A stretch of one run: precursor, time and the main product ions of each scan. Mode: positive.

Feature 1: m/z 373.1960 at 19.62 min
strong (>30%): 357.0813 357.0625 268.9979 252.9661 250.9712
medium (5-30%): 373.1962 355.0670 283.0390 281.0441 267.9944 249.9945 214.0879 209.0383 180.0962 133.0177 132.1002 112.0374 73.0494

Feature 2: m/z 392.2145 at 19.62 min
strong (>30%): 178.0872 150.0917 150.0257 149.0244 132.0826
medium (5-30%): 392.2193 277.1521 233.1791 221.1642 191.1050 181.1246 163.1151 145.1014 122.1028 122.0934 117.0612 116.0731 72.0868

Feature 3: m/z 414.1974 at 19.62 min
strong (>30%): 368.1628 317.1454 293.1170 267.1198 218.0710
medium (5-30%): 317.1291 141.0551 86.0954

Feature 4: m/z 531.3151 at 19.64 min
strong (>30%): 531.3095 338.1291 217.1270 120.0812 86.1013
medium (5-30%): 515.3049 485.1989 457.1811 412.2377 303.1758 303.1525 299.1593 217.1452 195.0672 167.0854 166.0943

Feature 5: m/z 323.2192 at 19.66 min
strong (>30%): 323.2232
medium (5-30%): 305.1681 287.1732 222.9916

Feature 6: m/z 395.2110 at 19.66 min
strong (>30%): 395.2157 333.2556
medium (5-30%): 377.2063 195.1366 128.0573 81.0679 57.0337
weak (<5%): 119.0844 67.0523

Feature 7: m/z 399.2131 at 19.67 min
strong (>30%): 345.2391 259.1097 255.1878 188.0755 183.0541 129.0575 84.9599
medium (5-30%): 182.0845

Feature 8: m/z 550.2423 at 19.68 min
strong (>30%): 550.2413 476.7045
medium (5-30%): 532.1614 467.7170 420.1616 322.1324 120.0834
weak (<5%): 263.1668 159.0724

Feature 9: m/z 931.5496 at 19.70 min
strong (>30%): 931.5482 592.2866
medium (5-30%): 705.3798 592.3234 332.1547 245.1251
weak (<5%): 800.4603 687.3508 574.2700 461.2203 346.1470 314.1454 217.1351 189.1026

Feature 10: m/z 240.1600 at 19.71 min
strong (>30%): 138.0905 124.1103
medium (5-30%): 222.1391 194.1634 194.1431 124.0810 111.0698 110.1008 110.0552 109.0847 68.0496 55.0563
weak (<5%): 180.1283 155.0101

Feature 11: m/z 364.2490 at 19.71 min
strong (>30%): 346.2314 150.0868
medium (5-30%): 267.0928 153.0929 83.0906 67.0576

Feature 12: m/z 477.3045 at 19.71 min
strong (>30%): 431.1329 265.1503 72.0825
medium (5-30%): 310.1361 185.1729

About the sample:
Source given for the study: vinegar
MS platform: Agilent 5977B,  TripleTOF5600
Material: commercial vinegar
Dataset: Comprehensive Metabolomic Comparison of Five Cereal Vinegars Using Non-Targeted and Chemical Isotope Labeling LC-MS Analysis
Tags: GC-MS, LC-MS
